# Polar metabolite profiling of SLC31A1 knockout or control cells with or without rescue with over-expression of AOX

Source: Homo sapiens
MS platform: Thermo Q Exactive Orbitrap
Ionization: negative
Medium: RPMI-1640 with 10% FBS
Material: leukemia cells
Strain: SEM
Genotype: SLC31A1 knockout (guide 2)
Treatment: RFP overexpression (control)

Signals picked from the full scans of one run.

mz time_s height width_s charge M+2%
108.004 163 7.5e4 9 - -
364.989 164 1.6e5 18 - -
101.061 165 4.5e5 29 - -
190.055 165 3.4e5 20 - -
148.988 165 3.3e5 6 - -
397.948 165 3.1e5 18 - -
353.050 165 3.1e5 12 1 -
407.002 165 3.1e5 20 - -
533.992 165 2.1e5 14 1 10
209.003 165 1.0e5 29 - -
146.025 165 9.4e4 11 - -
130.059 165 6.7e4 14 - -
223.986 166 1.1e6 54 - -
366.970 166 2.5e5 24 - -
100.040 166 2.0e5 17 - -
116.035 166 1.3e5 18 - -
120.994 166 1.1e5 6 - -
178.051 166 1.1e5 12 - -
222.972 166 1.0e5 36 - -
237.092 166 8.2e4 5 - -
348.979 166 8.1e4 12 - -
152.035 166 7.5e4 8 - -
199.098 166 7.2e4 6 - -
173.119 168 7.4e4 12 - -
113.024 169 5.2e5 51 - -
99.045 169 9.1e4 20 - -
171.067 169 8.6e4 15 - -
202.109 169 7.8e4 14 - -
114.020 169 7.7e4 8 - -
225.041 169 7.7e4 14 - -
154.088 169 6.8e4 12 - -
238.055 169 6.7e4 9 - -
131.035 171 1.3e5 18 - -
173.009 171 1.2e5 21 - -
112.999 171 1.2e5 66 - -
480.892 171 1.1e5 15 - -
151.040 171 1.0e5 15 - -
129.031 171 1.0e5 18 - -
170.992 171 8.7e4 9 - -
500.921 171 8.2e4 37 - -
258.921 171 7.8e4 11 - -
126.968 172 1.2e6 9 - -
195.004 172 7.7e5 72 - -
490.882 172 4.2e5 32 1 31
178.986 172 3.7e5 18 - -
378.988 172 3.5e5 21 - -
290.979 172 3.2e5 21 1 -
143.072 172 1.5e5 39 - -
151.001 172 1.5e5 23 - -
171.005 172 1.2e5 12 - -
163.985 172 1.1e5 12 - -
209.057 172 1.0e5 17 - -
722.518 172 7.4e4 6 - -
98.025 174 1.5e5 85 - -
142.999 174 1.2e5 6 - -
122.991 175 1.4e6 6 - -
257.031 175 3.3e5 14 1 -
383.966 175 1.6e5 20 1 -
204.982 175 1.3e5 12 - -
223.025 175 9.8e4 5 - -
321.966 175 8.9e4 20 - -
767.549 175 7.9e4 9 - -
126.020 175 7.0e4 15 - -
199.025 175 6.9e4 6 - -
128.009 175 6.8e4 6 - -
319.970 177 1.0e6 19 - -
151.040 177 1.2e5 9 - -
187.098 177 9.3e4 20 - -
153.031 177 8.7e4 6 - -
348.979 177 8.6e4 8 - -
90.035 177 7.4e4 6 - -
91.022 178 5.8e5 119 - -
128.035 178 4.7e5 125 - -
123.008 178 4.3e5 6 - -
185.112 178 1.5e5 8 - -
186.005 178 1.4e5 8 - -
213.964 178 1.1e5 6 - -
287.998 178 7.9e4 5 - -
139.004 178 7.7e4 9 - -
185.082 178 7.7e4 6 - -
158.127 178 7.2e4 8 - -
370.931 178 7.1e4 11 - -
672.911 180 8.6e4 15 - -
151.964 180 7.2e5 30 - -
166.999 180 4.8e5 18 - -
151.994 180 2.4e5 54 - -
320.973 180 1.9e5 13 - -
106.996 180 1.4e5 9 - -
117.056 180 1.0e5 9 - -
209.003 180 1.0e5 6 - -
307.962 180 8.2e4 7 - -
364.991 181 1.2e5 16 - -
124.991 181 1.3e6 6 - -
179.000 181 3.4e5 11 - -
392.987 181 3.3e5 24 1 -
886.860 181 3.0e5 13 - -
85.030 181 2.9e5 36 - -
169.015 181 2.7e5 13 - -
382.974 181 2.7e5 25 - -
414.920 181 2.1e5 21 - -
462.902 181 1.9e5 21 1 -
149.043 181 1.8e5 23 - -
552.935 181 1.3e5 10 - -
171.013 181 1.3e5 14 - -
141.020 181 1.3e5 20 - -
256.046 181 1.2e5 6 - -
185.046 181 1.0e5 7 - -
400.950 181 7.7e4 9 - -
223.025 181 7.5e4 3 - -
396.999 183 7.9e5 28 1 -
426.860 183 2.1e5 6 - -
136.994 183 1.1e6 78 - -
274.984 183 1.1e6 24 1 -
117.019 183 9.3e5 18 - -
167.994 183 8.1e5 18 - -
148.988 183 3.7e5 20 - -
179.989 183 3.5e5 65 - -
136.004 183 2.9e5 10 - -
152.983 183 2.5e5 7 - -
186.965 183 2.1e5 7 - -
112.987 183 1.6e5 6 - -
143.072 183 1.3e5 7 - -
404.930 183 1.3e5 12 - -
96.999 183 1.0e5 7 - -
385.948 183 8.8e4 7 - -
427.034 184 1.2e5 7 - -
135.030 184 1.2e6 18 - -
89.024 184 1.1e6 16 - -
161.009 184 5.4e5 16 - -
216.933 184 3.7e5 21 - -
448.921 184 2.8e5 16 1 -
153.989 184 2.6e5 7 - -
179.056 184 2.3e5 18 - -
766.545 184 1.3e5 7 - -
80.980 184 1.3e5 9 - -
125.025 184 1.0e5 24 - -
876.870 186 4.0e5 13 - -
269.031 186 2.5e5 14 - -
145.051 186 2.4e5 6 - -
144.959 186 1.9e5 9 - -
185.028 186 1.2e5 7 - -
221.022 186 1.2e5 12 - -
341.957 186 1.1e5 16 - -
136.990 186 1.0e5 7 - -
263.955 187 9.5e4 12 - -
856.887 187 4.8e5 12 - -
855.892 187 4.8e5 15 - -
260.923 187 4.0e5 27 - -
426.976 187 3.1e5 10 - -
87.045 187 2.5e5 13 - -
182.010 187 2.5e5 13 - -
149.991 187 2.4e5 60 - -
848.609 187 2.2e5 6 - -
154.994 187 1.8e5 13 - -
98.025 187 1.2e5 6 - -
111.020 187 1.2e5 93 - -
187.965 187 1.2e5 7 - -
426.878 189 6.9e5 12 - -
71.014 189 2.9e5 15 - -
854.889 190 1.4e6 18 - -
152.972 190 1.2e6 39 - -
122.995 190 6.9e5 66 - -
120.009 190 5.2e5 66 - -
150.986 190 4.4e5 24 - -
190.970 190 3.3e5 15 - -
427.173 190 2.8e5 13 - -
186.965 190 2.7e5 9 - -
171.030 190 2.1e5 15 - -
138.002 190 2.0e5 9 - -
262.962 190 1.0e5 10 - -
299.041 190 9.5e4 3 - -
325.020 192 1.1e5 6 - -
153.007 192 7.0e5 24 - -
136.004 192 5.9e5 21 - -
140.982 192 5.9e5 4 - -
106.996 192 5.1e5 6 - -
212.965 192 4.0e5 15 - -
145.014 192 3.9e5 102 - -
180.996 192 3.7e5 50 - -
426.706 192 2.9e5 18 - -
118.030 192 2.5e5 7 - -
619.961 192 2.2e5 7 - -
427.178 192 2.1e5 9 - -
185.030 192 1.4e5 6 - -
187.961 193 4.9e5 19 - -
139.964 193 4.5e5 22 - -
200.956 193 3.5e5 15 - -
82.996 193 3.2e5 13 - -
83.991 193 2.8e5 7 - -
295.964 193 2.8e5 9 - -
231.955 193 2.4e5 7 - -
426.914 195 6.7e5 16 - -
383.951 195 5.2e5 20 - -
384.944 195 4.7e5 17 - -
165.997 195 3.9e5 68 - -
141.955 195 3.4e5 15 - -
291.950 195 3.1e5 10 - -
322.981 195 3.0e5 13 - -
339.962 196 1.2e6 25 - -
87.885 196 9.1e5 6 - -
106.996 196 8.4e5 6 - -
167.989 196 6.0e5 25 - -
155.963 196 5.8e5 13 - -
125.997 196 3.7e5 13 - -
87.996 196 3.5e5 6 - -
293.953 196 2.4e5 9 - -
294.961 198 1.5e6 23 - -
824.912 198 1.4e6 13 - -
73.029 198 7.6e5 12 - -
416.947 198 7.0e5 10 - -
114.968 198 6.2e5 25 - -
520.964 199 6.7e5 13 - -
92.014 199 3.9e5 15 - -
128.964 201 1.3e6 28 - -
185.961 201 1.1e6 25 - -
130.023 201 1.0e6 10 - -
230.995 201 5.9e5 6 - -
302.967 201 4.2e5 16 - -
268.047 202 4.6e5 7 - -
230.947 202 1.4e6 18 - -
201.021 202 1.3e6 7 - -
394.882 203 9.3e5 7 - -
340.954 204 1.0e6 31 - -
430.931 204 8.5e5 28 - -
235.978 204 7.2e5 7 - -
234.970 204 6.9e5 6 - -
138.002 204 5.4e5 9 - -
260.014 205 4.9e5 7 - -
152.983 205 1.1e6 9 - -
156.966 205 8.9e5 9 - -
140.990 207 9.9e5 6 - -
80.965 207 6.9e5 12 - -
229.955 207 5.5e5 9 - -
87.996 208 8.4e5 7 - -
201.002 208 6.9e5 7 - -
155.976 208 6.2e5 12 - -
125.998 208 5.2e5 6 - -
176.984 210 1.2e6 7 - -
178.987 210 8.5e5 6 - -
306.840 210 6.7e5 3 - -
261.959 211 1.3e6 9 - -
170.958 211 1.2e6 36 - -
307.016 212 1.0e6 7 - -
173.007 213 1.1e6 9 - -
181.992 213 1.0e6 15 - -
262.984 214 1.4e6 10 - -
123.009 214 1.2e6 9 - -
228.008 214 1.0e6 22 - -
303.957 215 6.3e5 6 - -
108.004 216 1.4e6 10 - -
200.984 216 1.2e6 10 - -
87.997 217 1.5e6 13 - -
140.991 217 1.2e6 9 - -
178.988 217 8.9e5 7 - -
275.014 221 9.2e5 4 - -
201.997 223 1.1e6 9 - -
306.843 223 8.4e5 15 - -
246.986 223 6.6e5 4 - -
305.979 224 1.2e6 10 - -
151.994 224 1.1e6 9 - -
307.128 224 9.7e5 33 - -
261.011 226 3.4e5 6 - -
139.023 226 1.2e6 16 - -
294.961 226 9.6e5 6 - -
146.007 229 1.2e6 6 - -
175.025 232 1.5e6 6 - -
123.009 233 1.4e6 7 - -
263.973 233 9.9e5 7 - -
88.106 233 9.9e5 10 - -
140.051 235 1.4e6 7 - -
108.004 235 1.4e6 13 - -
227.011 235 1.3e6 7 - -
138.943 235 1.1e6 18 - -
76.748 235 9.3e5 9 - -
303.957 236 8.0e5 10 - -
173.007 236 1.3e6 21 - -
259.963 236 1.3e6 6 - -
175.025 239 1.2e6 7 - -
88.106 239 1.2e6 6 - -
306.843 245 1.3e6 6 - -
173.007 245 1.2e6 6 - -
246.986 245 1.0e6 15 - -
233.977 247 1.4e6 6 - -
78.906 247 1.2e6 16 - -
243.989 248 1.2e6 43 - -
286.971 248 1.4e6 10 - -
147.015 248 1.3e6 10 - -
88.107 248 1.2e6 6 - -
194.011 250 1.4e6 9 - -
138.942 250 1.1e6 9 - -
175.976 250 1.1e6 9 - -
259.096 250 9.9e5 6 - -
176.984 251 1.5e6 9 - -
307.128 251 1.3e6 12 - -
303.994 257 6.3e5 6 - -
156.996 257 1.5e6 7 - -
80.965 257 1.4e6 12 - -
263.973 257 1.3e6 9 - -
140.051 259 1.4e6 6 - -
139.030 259 1.3e6 9 - -
141.985 259 1.2e6 7 - -
207.983 259 1.2e6 12 - -
76.748 260 1.1e6 13 - -
306.843 265 1.3e6 18 - -
278.997 265 1.1e6 4 - -
213.987 268 1.4e6 9 - -
260.013 269 1.1e6 31 - -
173.026 269 1.5e6 6 - -
302.015 272 1.4e6 28 - -
136.994 272 9.8e5 6 - -
275.013 275 1.5e6 3 - -
257.931 278 1.2e6 6 - -
198.986 279 1.4e6 7 - -
260.013 288 1.1e6 12 - -
189.979 288 1.5e6 12 - -
246.985 288 1.2e6 12 - -
307.129 290 1.4e6 20 - -
303.957 291 1.0e6 25 - -
151.994 291 1.5e6 19 - -
78.906 291 1.4e6 10 - -
228.997 294 1.4e6 21 - -
302.015 295 1.2e6 21 - -
78.906 299 1.4e6 6 - -
76.748 299 1.1e6 9 - -
307.128 302 1.3e6 4 - -
139.029 303 1.1e6 7 - -
213.987 305 1.5e6 6 - -
200.984 305 1.3e6 7 - -
199.991 308 1.3e6 9 - -
306.844 309 1.3e6 6 - -
257.862 310 8.9e5 5 - -
235.978 311 1.5e6 9 - -
257.939 312 1.5e6 4 - -
189.979 312 1.2e6 9 - -
243.985 312 1.2e6 7 - -
394.746 313 1.3e6 3 - -
286.971 313 1.0e6 4 - -
122.025 313 9.7e5 41 - -
246.023 313 8.3e5 15 - -
307.129 313 7.6e5 3 - -
197.481 315 1.0e6 7 - -
156.996 316 1.4e6 9 - -
416.947 316 7.6e5 7 - -
618.959 316 6.6e5 33 - -
244.007 316 5.3e5 7 - -
194.011 318 9.0e5 13 - -
395.168 319 1.3e6 10 - -
258.088 319 1.1e6 12 - -
140.990 319 5.6e5 9 - -
395.995 321 1.0e6 12 - -
222.982 321 9.4e5 22 - -
273.999 321 6.5e5 6 - -
394.765 322 1.2e6 6 - -
255.233 322 8.8e5 37 - -
87.996 322 7.0e5 7 - -
338.958 322 5.8e5 6 - -
395.050 324 1.1e6 19 - -
262.984 324 1.1e6 9 - -
199.023 324 8.8e5 10 - -
759.975 324 8.6e5 7 - -
76.748 324 3.7e5 6 - -
395.181 325 1.5e6 6 - -
188.984 325 6.1e5 6 - -
258.026 325 6.1e5 18 - -
153.946 325 5.8e5 35 - -
277.010 325 5.4e5 5 - -
126.986 325 5.3e5 6 - -
261.974 327 1.0e6 9 - -
230.008 327 6.1e5 8 - -
307.004 328 1.3e6 9 - -
235.978 328 6.2e5 6 - -
150.990 328 5.4e5 24 - -
257.865 330 7.2e5 7 - -
168.046 330 4.8e5 7 - -
149.998 331 9.7e5 27 - -
167.005 331 4.5e5 6 - -
302.015 331 3.4e5 7 - -
217.021 333 6.3e5 27 - -
230.995 333 5.8e5 9 - -
274.000 333 5.4e5 6 - -
147.015 333 4.9e5 7 - -
395.051 334 8.7e5 13 - -
244.008 334 3.4e5 11 - -
138.980 334 6.2e5 7 - -
215.988 334 6.1e5 9 - -
145.014 336 9.3e5 12 - -
156.001 336 8.1e5 16 - -
261.062 336 6.9e5 18 - -
306.843 336 4.7e5 10 - -
395.927 337 5.9e5 24 - -
159.030 337 9.3e5 19 - -
394.753 339 1.5e6 6 - -
258.096 339 1.2e6 8 - -
126.968 339 1.0e6 40 - -
87.997 339 8.5e5 21 - -
391.034 339 8.2e5 14 - -
594.979 339 6.4e5 41 - -
156.996 339 4.4e5 6 - -
88.106 339 3.9e5 7 - -
625.952 339 2.7e5 3 - -
